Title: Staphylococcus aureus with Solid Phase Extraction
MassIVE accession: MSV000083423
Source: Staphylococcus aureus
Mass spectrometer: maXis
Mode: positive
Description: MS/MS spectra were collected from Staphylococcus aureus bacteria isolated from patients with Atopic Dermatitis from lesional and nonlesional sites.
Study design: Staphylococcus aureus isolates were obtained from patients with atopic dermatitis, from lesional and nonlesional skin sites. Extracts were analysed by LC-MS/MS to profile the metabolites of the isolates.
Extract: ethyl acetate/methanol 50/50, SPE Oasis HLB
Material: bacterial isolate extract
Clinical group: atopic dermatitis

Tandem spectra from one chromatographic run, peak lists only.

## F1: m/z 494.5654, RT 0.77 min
133.080	3
141.092	3
142.023	4
159.919	3
192.002	3
201.005	3
270.311	4
302.181	4
307.115	3
312.207	4
348.115	4
359.168	3
377.216	4
431.214	3
475.236	3
492.295	4
492.336	3
494.566	100

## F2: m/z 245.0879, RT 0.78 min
140.071	6
143.012	8
166.909	4
178.958	6
181.098	100
183.020	7
183.100	7
192.015	3
202.980	8
203.033	58
204.018	9
211.096	2
217.037	7
227.086	9
227.242	7
245.090	35

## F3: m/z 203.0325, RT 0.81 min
121.065	1
143.017	9
162.972	6
167.095	2
170.102	7
179.076	7
183.030	8
185.122	5
185.152	6
187.110	5
188.070	11
203.033	100

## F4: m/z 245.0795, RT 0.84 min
109.098	16
129.051	2
163.022	9
181.097	26
182.099	6
185.115	9
199.043	12
203.036	100
223.926	4
227.245	3
245.082	11

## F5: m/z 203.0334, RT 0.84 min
111.117	8
125.095	7
159.092	8
163.024	6
180.984	5
182.994	7
183.024	12
185.150	7
188.072	50
203.034	100

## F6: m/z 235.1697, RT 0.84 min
121.101	5
129.055	6
179.101	16
217.101	7
219.873	3
220.041	5
235.172	100

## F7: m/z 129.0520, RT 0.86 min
128.083	5
129.051	100

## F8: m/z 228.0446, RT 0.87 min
93.072	15
107.077	10
111.112	8
116.985	12
152.025	8
166.960	8
168.062	7
186.954	9
191.180	7
209.079	8
209.180	11
211.111	6
228.041	100

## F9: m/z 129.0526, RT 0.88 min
110.038	8
129.053	100

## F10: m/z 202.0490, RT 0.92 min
155.089	73
178.166	100
179.001	55
197.246	48

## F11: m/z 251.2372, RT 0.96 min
229.065	7
251.239	100

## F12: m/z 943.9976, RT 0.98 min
180.053	4
258.851	20
490.968	10
556.857	11
580.984	17
640.831	9
645.014	22
779.903	12
943.999	100

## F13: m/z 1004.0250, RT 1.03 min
138.142	6
163.157	9
368.339	6
542.807	9
565.745	23
578.776	18
672.961	12
698.954	11
741.949	15
809.892	12
943.888	27
943.976	100
944.009	79
944.989	42
945.055	12
946.022	5

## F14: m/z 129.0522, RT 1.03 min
97.005	12
129.053	100

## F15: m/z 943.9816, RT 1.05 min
177.047	12
191.109	14
391.820	11
395.442	4
454.961	6
684.974	5
851.538	8
861.335	4
943.988	100

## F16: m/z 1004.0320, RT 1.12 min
229.926	7
314.923	5
526.967	7
546.977	8
609.727	8
627.655	4
695.829	4
777.662	3
832.077	4
894.688	6
902.006	5
934.122	6
943.925	14
943.990	100
944.991	29
945.348	4
945.980	5
954.505	4

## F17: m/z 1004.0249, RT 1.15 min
83.022	25
217.117	5
283.097	17
444.825	11
540.929	11
892.472	5
901.993	15
923.020	13
943.976	87
944.015	100
944.995	36
945.901	13
945.986	11

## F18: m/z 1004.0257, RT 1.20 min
157.080	34
304.200	8
384.213	11
385.238	17
450.730	8
517.113	7
531.080	10
568.713	10
609.022	10
653.514	15
807.975	10
824.744	9
884.953	16
889.016	13
922.006	11
943.971	100
945.010	25
946.032	6

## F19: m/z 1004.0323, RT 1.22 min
180.147	14
249.063	13
344.152	9
461.953	5
565.954	18
639.986	14
770.011	7
809.530	10
943.862	13
943.988	100
944.981	35
945.962	14

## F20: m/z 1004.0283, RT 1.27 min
83.961	11
428.805	9
464.989	7
531.103	8
543.058	5
577.769	7
647.106	6
743.245	7
778.773	9
878.999	8
908.285	7
943.790	9
943.873	7
943.995	100
944.934	20
944.993	19
945.046	13
962.903	9

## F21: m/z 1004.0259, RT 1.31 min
249.063	19
282.910	7
284.089	18
473.010	23
582.134	12
773.283	7
943.931	21
943.993	100
944.058	21
944.996	7
945.029	12
945.305	5
945.466	7
989.287	8

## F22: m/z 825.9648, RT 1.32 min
188.058	23
205.097	25
205.120	20
245.887	18
249.070	14
263.893	18
315.897	15
337.897	16
378.929	17
399.048	12
496.937	17
581.914	23
583.927	12
622.033	25
635.937	15
693.922	16
693.967	17
825.959	100

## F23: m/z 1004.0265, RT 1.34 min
157.074	12
249.913	10
283.103	11
393.125	4
657.944	6
786.506	6
793.089	9
921.996	9
943.815	5
944.006	100
944.961	10
945.004	14
945.053	5
946.077	5

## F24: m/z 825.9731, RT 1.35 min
188.069	33
205.072	27
205.098	20
207.101	22
246.917	19
337.900	19
382.807	16
455.944	20
469.933	27
486.089	20
581.974	19
583.032	24
622.045	43
622.935	16
641.922	15
694.946	16
823.031	23
825.966	100

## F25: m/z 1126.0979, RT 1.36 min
146.063	8
159.094	10
188.075	76
189.076	12
204.823	6
205.099	100
206.098	22
207.134	6
276.172	7
382.995	5
556.835	6
724.077	5
790.013	14
922.021	22
922.090	6
923.035	6
955.206	8
1042.650	5

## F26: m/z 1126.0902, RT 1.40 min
106.982	5
188.072	61
189.072	14
190.091	4
205.008	3
205.030	4
205.063	7
205.098	100
206.099	14
367.972	3
391.341	3
431.965	3
485.074	4
663.041	3
728.653	3
922.010	23
923.009	5
1006.952	3

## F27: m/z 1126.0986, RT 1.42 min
188.069	67
189.070	25
205.070	9
205.097	100
206.109	8
246.145	4
257.902	4
525.889	3
561.064	7
646.976	5
667.889	6
677.970	5
789.985	6
883.930	3
921.973	19
922.021	16
923.001	7
1029.673	3

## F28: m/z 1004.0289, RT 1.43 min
157.084	13
223.950	5
249.056	7
389.845	5
450.061	9
459.030	19
486.945	7
590.866	13
600.136	14
722.019	9
921.989	11
943.776	7
943.887	6
943.994	100
944.114	7
944.943	11
944.991	45
946.024	12

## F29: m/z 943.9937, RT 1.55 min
493.498	5
595.015	9
789.902	12
807.666	8
902.049	8
938.973	6
943.999	100

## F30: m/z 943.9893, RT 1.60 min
164.834	21
181.021	45
281.234	55
283.106	52
288.049	49
362.107	29
480.448	100
522.949	78
611.887	51
645.165	60
654.780	44
684.558	42
702.287	53
733.845	35
814.432	34
839.802	48
864.093	38
865.860	40

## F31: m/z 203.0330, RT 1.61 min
133.051	100
144.094	25
157.978	86

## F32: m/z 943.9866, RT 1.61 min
399.821	6
580.904	7
620.886	11
630.834	9
685.206	5
688.411	7
778.897	7
815.936	7
858.674	6
883.311	4
903.007	4
944.000	100

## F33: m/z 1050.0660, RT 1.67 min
128.054	13
129.053	100
130.062	21
268.934	17
283.104	10
295.008	4
405.004	15
407.791	4
511.051	5
583.360	10
613.819	5
669.914	7
793.135	3
831.185	3
946.973	4
1005.991	2
1026.012	4

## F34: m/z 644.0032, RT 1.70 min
221.118	4
238.960	10
252.108	6
317.026	7
377.965	10
386.108	9
386.802	6
406.905	8
555.123	8
644.008	100

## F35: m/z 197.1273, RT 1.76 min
120.080	16
121.086	8
131.049	7
141.092	11
157.023	8
172.968	10
174.975	12
176.938	4
197.125	100

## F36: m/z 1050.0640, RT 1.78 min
129.033	11
129.053	100
130.057	13
276.090	9
283.102	11
340.717	4
343.152	11
355.421	3
680.881	4
744.901	12
910.640	10
945.033	6
1005.931	5

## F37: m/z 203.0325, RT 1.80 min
129.096	30
143.015	25
183.030	35
203.035	100

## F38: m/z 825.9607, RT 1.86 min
229.896	14
247.886	13
283.100	10
288.926	15
337.898	19
353.876	15
376.992	13
409.964	12
449.933	14
456.668	10
458.844	10
581.938	14
599.904	10
693.911	10
695.948	12
749.667	15
824.013	18
825.963	100

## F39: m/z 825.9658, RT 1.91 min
110.905	6
164.924	14
194.227	6
251.948	11
266.881	20
306.977	15
311.998	15
321.119	16
337.901	12
448.916	9
462.918	11
467.919	9
469.924	9
499.808	9
579.931	16
581.945	19
693.948	22
825.973	100

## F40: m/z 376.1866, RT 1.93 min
116.070	26
120.062	22
137.075	14
227.061	4
233.128	41
234.135	9
259.169	21
261.083	14
261.121	100
262.123	23
263.130	11
264.181	3
279.084	10
355.198	13

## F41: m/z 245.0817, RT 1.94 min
202.102	4
202.995	16
203.032	100
229.168	11

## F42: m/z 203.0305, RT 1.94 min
202.047	100
203.031	36
203.231	12

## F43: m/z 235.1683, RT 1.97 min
207.946	3
212.969	7
235.164	100

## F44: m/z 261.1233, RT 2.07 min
97.021	5
107.052	13
108.888	3
120.079	6
136.078	6
154.073	6
172.097	3
203.031	18
219.120	8
259.158	8
261.126	100

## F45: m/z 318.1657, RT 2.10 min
81.072	14
100.077	12
130.086	25
147.111	27
169.120	11
173.132	14
226.165	13
227.122	25
228.115	12
238.128	12
244.168	100
251.154	14
255.108	28
256.110	14
286.174	13
300.175	43
314.015	12
318.168	41

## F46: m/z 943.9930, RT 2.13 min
220.057	11
221.058	5
230.883	7
397.020	10
476.113	5
640.895	10
678.972	4
679.274	8
689.478	16
837.236	7
848.041	3
944.003	100

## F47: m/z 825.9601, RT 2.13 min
183.913	93
240.136	78
246.917	52
246.993	84
254.924	57
299.936	66
337.916	72
338.846	61
341.939	48
357.900	49
358.912	63
382.030	100
442.844	63
538.987	49
581.915	52
615.905	55
697.054	49
732.224	57

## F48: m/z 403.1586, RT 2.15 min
120.044	3
122.066	9
136.058	7
176.088	7
203.109	10
244.131	7
253.099	8
296.950	5
304.148	6
315.086	3
361.301	4
364.059	3
387.868	6
403.158	100

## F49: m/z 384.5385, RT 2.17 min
86.095	28
110.069	38
155.089	15
183.149	28
211.147	17
217.118	100
235.115	36
245.163	18
249.096	36
259.135	25
266.122	83
267.123	15
296.163	67
297.168	17
314.170	93
362.191	15
363.178	31
378.871	17

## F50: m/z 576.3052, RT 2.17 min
195.116	10
202.121	11
217.119	44
235.096	17
235.122	32
243.007	12
266.124	37
267.132	16
314.172	100
328.137	13
332.954	11
337.199	13
345.162	16
363.146	14
363.178	24
374.143	11
404.158	11
574.302	14

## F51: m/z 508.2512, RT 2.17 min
110.071	69
138.071	28
156.079	40
211.144	27
220.131	12
227.111	100
245.081	25
254.154	18
269.131	23
391.206	31
392.208	12
404.041	17
409.159	19
419.137	21
445.255	12
463.147	18
494.303	22
501.502	18

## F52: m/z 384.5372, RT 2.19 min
101.075	30
110.067	21
155.077	28
155.096	21
178.048	24
199.111	42
217.120	100
235.119	21
244.169	22
249.094	21
259.077	23
266.124	88
296.162	58
300.150	21
314.170	89
314.660	40
315.176	20
363.176	38

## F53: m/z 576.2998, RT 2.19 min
101.076	13
155.089	17
217.117	65
235.119	20
243.147	24
249.099	32
266.083	15
266.123	20
284.150	14
295.124	14
305.120	14
314.173	100
315.182	16
346.139	13
508.265	17
514.265	15
546.315	14
576.293	23

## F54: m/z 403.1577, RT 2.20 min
158.962	9
168.093	12
228.144	12
239.143	9
240.133	11
244.099	11
244.130	22
245.931	13
288.142	11
293.125	11
325.109	11
340.997	13
345.154	8
375.200	8
385.205	10
396.748	11
400.971	14
403.160	100

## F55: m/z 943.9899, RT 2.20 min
374.770	13
417.487	5
435.299	31
446.029	13
528.640	25
604.180	15
606.737	20
612.436	7
659.170	15
749.012	10
787.857	18
850.590	26
851.643	17
922.001	16
943.979	100

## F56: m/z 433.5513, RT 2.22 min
101.067	23
166.070	28
167.043	26
193.106	23
199.103	54
209.089	26
217.115	100
221.108	25
267.141	19
285.116	26
297.152	31
300.163	23
301.110	26
301.154	29
314.177	54
317.154	36
335.189	23
356.167	25

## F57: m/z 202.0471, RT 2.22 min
93.066	15
185.134	21
202.048	100

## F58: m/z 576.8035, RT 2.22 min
156.087	22
173.045	17
181.133	19
208.107	18
217.118	71
225.139	25
253.104	18
266.124	72
276.112	20
314.174	100
315.171	26
338.136	19
339.211	24
387.156	28
437.157	17
482.237	21
514.111	21
575.276	38

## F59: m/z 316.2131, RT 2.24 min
102.087	12
116.072	8
217.089	7
222.128	16
261.913	8
275.211	7
277.245	6
287.094	4
304.157	7
316.210	100

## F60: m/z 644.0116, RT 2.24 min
98.923	19
181.095	29
208.120	22
217.126	31
226.114	21
234.133	24
235.116	20
237.100	31
267.909	18
269.108	24
292.090	23
301.033	26
314.182	22
397.128	35
413.284	31
570.331	34
593.737	25
644.004	100

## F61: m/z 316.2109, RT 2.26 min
82.025	10
102.090	23
116.067	11
123.113	16
129.052	25
169.059	14
217.136	14
240.132	12
241.133	17
249.187	15
257.206	11
259.119	18
264.144	11
273.218	11
276.994	11
304.162	15
307.160	23
316.211	100

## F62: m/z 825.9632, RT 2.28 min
219.023	17
251.087	15
263.911	16
324.919	17
328.967	16
339.892	19
357.896	16
360.908	23
396.823	15
456.885	16
513.309	18
563.954	19
581.193	22
581.947	30
615.268	20
641.255	21
694.950	17
825.969	100

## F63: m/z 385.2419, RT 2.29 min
110.072	35
115.063	26
155.082	41
215.138	100
216.152	69
217.127	35
218.127	22
252.187	18
266.129	34
268.178	20
296.159	28
298.165	26
314.172	68
315.179	40
340.253	21
363.168	32
367.236	21
380.976	22

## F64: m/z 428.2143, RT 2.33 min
102.061	24
110.071	20
148.097	18
217.119	96
226.122	17
235.116	18
240.069	17
252.082	20
266.124	31
269.067	18
269.105	79
270.105	18
296.159	18
314.176	100
324.655	26
345.168	42
346.153	31
397.161	18

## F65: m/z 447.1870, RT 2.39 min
106.054	24
114.051	20
147.077	14
169.018	17
171.086	16
171.162	5
177.032	15
238.200	19
264.144	18
296.167	16
310.005	4
329.784	6
341.153	19
350.176	11
360.120	16
377.218	6
386.254	12
447.186	100

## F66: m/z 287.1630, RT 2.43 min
106.045	8
116.071	100
117.070	12
137.005	13
142.098	16
169.100	23
170.103	10
179.074	10
186.106	8
186.130	30
197.086	10
197.103	11
201.133	9
214.129	38
215.074	8
217.136	9
242.089	11
261.184	9

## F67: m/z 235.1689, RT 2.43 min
129.046	5
179.090	10
203.011	18
217.104	14
235.169	100

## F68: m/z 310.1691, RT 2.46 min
104.052	100
145.150	7
147.121	11
152.073	15
199.109	10
201.106	18
217.110	11
217.143	9
226.160	14
227.137	9
242.176	9
244.163	38
249.136	14
253.145	9
291.280	8
301.161	15
302.155	12

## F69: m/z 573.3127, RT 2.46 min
157.097	26
169.108	22
197.077	22
197.096	22
207.111	34
292.150	23
302.181	19
314.131	21
331.040	21
384.841	28
387.006	21
415.203	20
428.221	21
431.225	27
459.258	23
556.282	35
558.229	22
573.317	100

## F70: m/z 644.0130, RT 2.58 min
185.092	18
198.124	35
226.117	45
241.128	24
314.173	24
315.176	16
322.143	22
358.192	16
375.184	19
390.147	23
458.300	21
462.229	20
472.234	34
473.238	24
474.231	23
494.240	18
642.346	100
644.020	45

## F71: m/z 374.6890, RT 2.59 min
129.102	13
143.072	12
167.083	67
185.092	29
215.084	83
217.089	16
226.149	14
228.145	19
233.099	81
234.098	13
243.083	30
244.165	100
245.129	35
246.159	13
261.095	50
263.080	14
328.159	12
340.133	17

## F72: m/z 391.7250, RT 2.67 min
86.096	20
102.058	16
130.058	24
147.078	43
170.039	29
183.105	22
183.148	25
200.137	100
202.142	21
228.134	50
230.112	19
231.103	14
248.126	20
308.187	17
309.195	20
343.177	16
348.103	16
389.822	19

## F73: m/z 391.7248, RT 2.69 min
101.072	24
129.077	12
130.044	21
142.106	14
147.076	14
187.082	16
195.113	19
200.139	100
228.134	34
229.144	13
241.076	20
243.051	17
248.124	14
267.106	13
308.207	17
309.197	12
365.214	19
390.193	26

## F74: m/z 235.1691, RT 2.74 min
174.084	12
179.108	18
181.098	12
193.070	8
211.978	10
219.193	7
235.169	100
